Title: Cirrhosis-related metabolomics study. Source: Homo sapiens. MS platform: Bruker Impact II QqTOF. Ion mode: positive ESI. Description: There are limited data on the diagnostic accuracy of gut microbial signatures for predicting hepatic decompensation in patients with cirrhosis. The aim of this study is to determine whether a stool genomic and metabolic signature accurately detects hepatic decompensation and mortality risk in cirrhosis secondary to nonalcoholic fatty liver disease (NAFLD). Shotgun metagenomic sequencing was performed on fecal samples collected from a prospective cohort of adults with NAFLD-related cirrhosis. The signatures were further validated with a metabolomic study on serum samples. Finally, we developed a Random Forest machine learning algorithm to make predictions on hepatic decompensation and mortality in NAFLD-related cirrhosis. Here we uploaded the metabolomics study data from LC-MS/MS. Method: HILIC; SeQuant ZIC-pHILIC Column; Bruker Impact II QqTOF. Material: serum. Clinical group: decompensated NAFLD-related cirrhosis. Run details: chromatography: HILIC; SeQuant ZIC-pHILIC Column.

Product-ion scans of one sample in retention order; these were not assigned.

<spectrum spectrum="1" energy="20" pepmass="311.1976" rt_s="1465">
<productMz>311.1980</productMz>
<abundance>1.00</abundance>
</spectrum>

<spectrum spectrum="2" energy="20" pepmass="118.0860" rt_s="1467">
<productMz>118.0861</productMz>
<abundance>1.00</abundance>
</spectrum>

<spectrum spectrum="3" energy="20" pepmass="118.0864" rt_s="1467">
<productMz>118.0862</productMz>
<abundance>1.00</abundance>
</spectrum>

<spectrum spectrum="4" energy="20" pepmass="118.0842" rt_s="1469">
<productMz>118.0860</productMz>
<abundance>1.00</abundance>
</spectrum>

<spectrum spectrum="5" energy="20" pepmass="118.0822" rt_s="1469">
<productMz>118.0852</productMz>
<abundance>1.00</abundance>
</spectrum>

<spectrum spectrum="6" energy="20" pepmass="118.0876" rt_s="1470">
<productMz>118.0860</productMz>
<abundance>1.00</abundance>
</spectrum>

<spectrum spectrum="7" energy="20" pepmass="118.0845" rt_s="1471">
<productMz>118.0865</productMz>
<abundance>1.00</abundance>
</spectrum>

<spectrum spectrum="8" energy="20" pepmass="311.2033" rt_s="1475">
<productMz>311.2007</productMz>
<abundance>1.00</abundance>
</spectrum>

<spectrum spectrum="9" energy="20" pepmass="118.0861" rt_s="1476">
<productMz>118.0869</productMz>
<abundance>1.00</abundance>
</spectrum>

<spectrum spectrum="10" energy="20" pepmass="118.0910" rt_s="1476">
<productMz>118.0866</productMz>
<abundance>1.00</abundance>
</spectrum>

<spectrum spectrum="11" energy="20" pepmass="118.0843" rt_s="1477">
<productMz>118.0861</productMz>
<abundance>1.00</abundance>
</spectrum>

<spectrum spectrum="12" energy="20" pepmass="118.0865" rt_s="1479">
<productMz>118.0864</productMz>
<abundance>1.00</abundance>
</spectrum>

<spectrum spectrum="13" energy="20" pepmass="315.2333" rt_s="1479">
<productMz>315.2318</productMz>
<abundance>1.00</abundance>
</spectrum>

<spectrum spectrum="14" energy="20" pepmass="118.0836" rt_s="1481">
<productMz>118.0859</productMz>
<abundance>1.00</abundance>
</spectrum>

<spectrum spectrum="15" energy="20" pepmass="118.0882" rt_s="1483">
<productMz>118.0858</productMz>
<abundance>1.00</abundance>
</spectrum>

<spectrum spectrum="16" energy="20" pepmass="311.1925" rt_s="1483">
<productMz>311.1982</productMz>
<abundance>1.00</abundance>
</spectrum>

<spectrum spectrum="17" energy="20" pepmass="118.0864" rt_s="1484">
<productMz>118.0858</productMz>
<abundance>1.00</abundance>
</spectrum>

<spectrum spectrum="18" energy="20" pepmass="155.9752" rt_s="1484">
<productMz>98.9753</productMz>
<abundance>1.00</abundance>
</spectrum>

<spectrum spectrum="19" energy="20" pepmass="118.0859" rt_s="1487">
<productMz>118.0866</productMz>
<abundance>1.00</abundance>
</spectrum>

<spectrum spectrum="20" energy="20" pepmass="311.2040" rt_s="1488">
<productMz>311.2006</productMz>
<abundance>1.00</abundance>
</spectrum>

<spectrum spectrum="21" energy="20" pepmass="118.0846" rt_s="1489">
<productMz>118.0864</productMz>
<abundance>1.00</abundance>
</spectrum>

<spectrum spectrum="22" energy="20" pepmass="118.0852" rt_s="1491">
<productMz>118.0868</productMz>
<abundance>1.00</abundance>
</spectrum>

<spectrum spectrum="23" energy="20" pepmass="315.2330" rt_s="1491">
<productMz>315.2308</productMz>
<abundance>1.00</abundance>
</spectrum>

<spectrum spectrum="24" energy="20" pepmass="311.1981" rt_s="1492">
<productMz>311.2021</productMz>
<abundance>1.00</abundance>
</spectrum>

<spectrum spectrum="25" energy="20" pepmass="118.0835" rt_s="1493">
<productMz>118.0860</productMz>
<abundance>1.00</abundance>
</spectrum>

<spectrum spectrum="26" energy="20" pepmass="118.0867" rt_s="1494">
<productMz>118.0868</productMz>
<abundance>1.00</abundance>
</spectrum>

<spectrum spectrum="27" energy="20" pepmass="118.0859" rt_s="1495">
<productMz>118.0857</productMz>
<abundance>1.00</abundance>
</spectrum>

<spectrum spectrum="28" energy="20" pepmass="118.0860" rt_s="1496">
<productMz>118.0857</productMz>
<abundance>1.00</abundance>
</spectrum>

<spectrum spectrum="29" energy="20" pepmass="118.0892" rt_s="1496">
<productMz>118.0858</productMz>
<abundance>1.00</abundance>
</spectrum>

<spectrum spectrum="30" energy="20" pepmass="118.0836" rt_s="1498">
<productMz>118.0863</productMz>
<abundance>1.00</abundance>
</spectrum>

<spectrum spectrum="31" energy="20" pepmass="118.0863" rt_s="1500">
<productMz>118.0857</productMz>
<abundance>1.00</abundance>
</spectrum>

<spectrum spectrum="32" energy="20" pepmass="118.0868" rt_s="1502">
<productMz>118.0863</productMz>
<abundance>1.00</abundance>
</spectrum>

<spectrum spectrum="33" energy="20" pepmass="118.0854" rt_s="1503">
<productMz>118.0856</productMz>
<abundance>1.00</abundance>
</spectrum>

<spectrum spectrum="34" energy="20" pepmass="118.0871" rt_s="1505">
<productMz>118.0862</productMz>
<abundance>1.00</abundance>
</spectrum>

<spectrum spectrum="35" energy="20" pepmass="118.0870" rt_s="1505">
<productMz>118.0863</productMz>
<abundance>1.00</abundance>
</spectrum>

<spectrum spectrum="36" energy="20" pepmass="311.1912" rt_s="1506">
<productMz>311.2013</productMz>
<abundance>1.00</abundance>
</spectrum>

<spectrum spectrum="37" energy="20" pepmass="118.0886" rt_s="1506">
<productMz>118.0860</productMz>
<abundance>1.00</abundance>
</spectrum>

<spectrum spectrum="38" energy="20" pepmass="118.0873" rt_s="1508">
<productMz>118.0872</productMz>
<abundance>1.00</abundance>
</spectrum>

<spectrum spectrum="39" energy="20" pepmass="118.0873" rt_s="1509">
<productMz>118.0869</productMz>
<abundance>1.00</abundance>
</spectrum>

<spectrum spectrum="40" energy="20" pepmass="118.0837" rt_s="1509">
<productMz>118.0861</productMz>
<abundance>1.00</abundance>
</spectrum>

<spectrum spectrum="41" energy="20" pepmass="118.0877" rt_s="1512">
<productMz>118.0854</productMz>
<abundance>1.00</abundance>
</spectrum>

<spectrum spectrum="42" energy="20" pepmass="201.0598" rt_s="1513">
<productMz>119.0195</productMz>
<abundance>1.00</abundance>
</spectrum>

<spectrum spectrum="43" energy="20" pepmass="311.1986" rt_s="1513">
<productMz>311.2016</productMz>
<abundance>1.00</abundance>
</spectrum>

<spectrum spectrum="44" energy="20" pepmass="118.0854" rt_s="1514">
<productMz>118.0868</productMz>
<abundance>1.00</abundance>
</spectrum>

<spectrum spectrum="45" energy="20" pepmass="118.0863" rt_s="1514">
<productMz>118.0862</productMz>
<abundance>1.00</abundance>
</spectrum>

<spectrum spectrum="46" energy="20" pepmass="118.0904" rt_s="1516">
<productMz>118.0867</productMz>
<abundance>1.00</abundance>
</spectrum>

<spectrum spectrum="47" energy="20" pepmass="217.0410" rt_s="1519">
<productMz>98.9757</productMz>
<abundance>1.00</abundance>
</spectrum>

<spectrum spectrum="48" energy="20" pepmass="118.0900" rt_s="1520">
<productMz>118.0853</productMz>
<abundance>1.00</abundance>
</spectrum>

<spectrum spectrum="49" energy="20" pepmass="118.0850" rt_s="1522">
<productMz>118.0862</productMz>
<abundance>1.00</abundance>
</spectrum>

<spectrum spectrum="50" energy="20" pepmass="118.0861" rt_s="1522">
<productMz>118.0860</productMz>
<abundance>1.00</abundance>
</spectrum>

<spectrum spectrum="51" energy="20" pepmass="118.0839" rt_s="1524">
<productMz>118.0860</productMz>
<abundance>1.00</abundance>
</spectrum>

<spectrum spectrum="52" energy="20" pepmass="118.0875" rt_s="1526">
<productMz>118.0867</productMz>
<abundance>1.00</abundance>
</spectrum>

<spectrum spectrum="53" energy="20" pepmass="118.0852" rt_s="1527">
<productMz>118.0871</productMz>
<abundance>1.00</abundance>
</spectrum>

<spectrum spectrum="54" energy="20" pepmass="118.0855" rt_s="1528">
<productMz>118.0868</productMz>
<abundance>1.00</abundance>
</spectrum>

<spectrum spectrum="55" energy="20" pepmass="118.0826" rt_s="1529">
<productMz>118.0862</productMz>
<abundance>1.00</abundance>
</spectrum>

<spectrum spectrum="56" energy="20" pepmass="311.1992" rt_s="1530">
<productMz>311.1997</productMz>
<abundance>1.00</abundance>
</spectrum>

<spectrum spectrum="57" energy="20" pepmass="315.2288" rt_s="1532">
<productMz>315.2307</productMz>
<abundance>1.00</abundance>
</spectrum>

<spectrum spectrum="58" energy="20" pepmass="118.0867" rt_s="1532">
<productMz>118.0870</productMz>
<abundance>1.00</abundance>
</spectrum>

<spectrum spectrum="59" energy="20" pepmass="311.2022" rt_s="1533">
<productMz>311.1979</productMz>
<abundance>1.00</abundance>
</spectrum>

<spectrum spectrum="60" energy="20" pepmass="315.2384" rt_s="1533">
<productMz>315.2310</productMz>
<abundance>1.00</abundance>
</spectrum>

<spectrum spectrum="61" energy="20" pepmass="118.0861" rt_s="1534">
<productMz>118.0871</productMz>
<abundance>1.00</abundance>
</spectrum>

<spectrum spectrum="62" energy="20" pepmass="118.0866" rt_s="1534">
<productMz>118.0855</productMz>
<abundance>1.00</abundance>
</spectrum>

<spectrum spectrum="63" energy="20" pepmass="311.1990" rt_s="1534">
<productMz>311.1988</productMz>
<abundance>1.00</abundance>
</spectrum>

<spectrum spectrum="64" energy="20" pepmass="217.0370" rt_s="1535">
<productMz>98.9747 116.9853</productMz>
<abundance>1.00 0.37</abundance>
</spectrum>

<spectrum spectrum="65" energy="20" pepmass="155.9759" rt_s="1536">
<productMz>98.9748</productMz>
<abundance>1.00</abundance>
</spectrum>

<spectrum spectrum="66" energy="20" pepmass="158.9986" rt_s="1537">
<productMz>98.9755</productMz>
<abundance>1.00</abundance>
</spectrum>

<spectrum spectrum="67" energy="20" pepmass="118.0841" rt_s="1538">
<productMz>118.0866</productMz>
<abundance>1.00</abundance>
</spectrum>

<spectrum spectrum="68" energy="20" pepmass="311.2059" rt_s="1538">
<productMz>311.2019</productMz>
<abundance>1.00</abundance>
</spectrum>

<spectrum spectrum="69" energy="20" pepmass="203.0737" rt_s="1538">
<productMz>119.0191</productMz>
<abundance>1.00</abundance>
</spectrum>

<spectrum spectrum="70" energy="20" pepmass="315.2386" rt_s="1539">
<productMz>315.2317</productMz>
<abundance>1.00</abundance>
</spectrum>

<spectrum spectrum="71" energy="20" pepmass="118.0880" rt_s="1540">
<productMz>118.0870</productMz>
<abundance>1.00</abundance>
</spectrum>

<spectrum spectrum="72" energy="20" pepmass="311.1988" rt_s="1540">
<productMz>311.2014</productMz>
<abundance>1.00</abundance>
</spectrum>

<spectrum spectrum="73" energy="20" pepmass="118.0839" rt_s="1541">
<productMz>118.0861</productMz>
<abundance>1.00</abundance>
</spectrum>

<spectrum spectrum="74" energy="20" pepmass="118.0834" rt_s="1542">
<productMz>118.0867</productMz>
<abundance>1.00</abundance>
</spectrum>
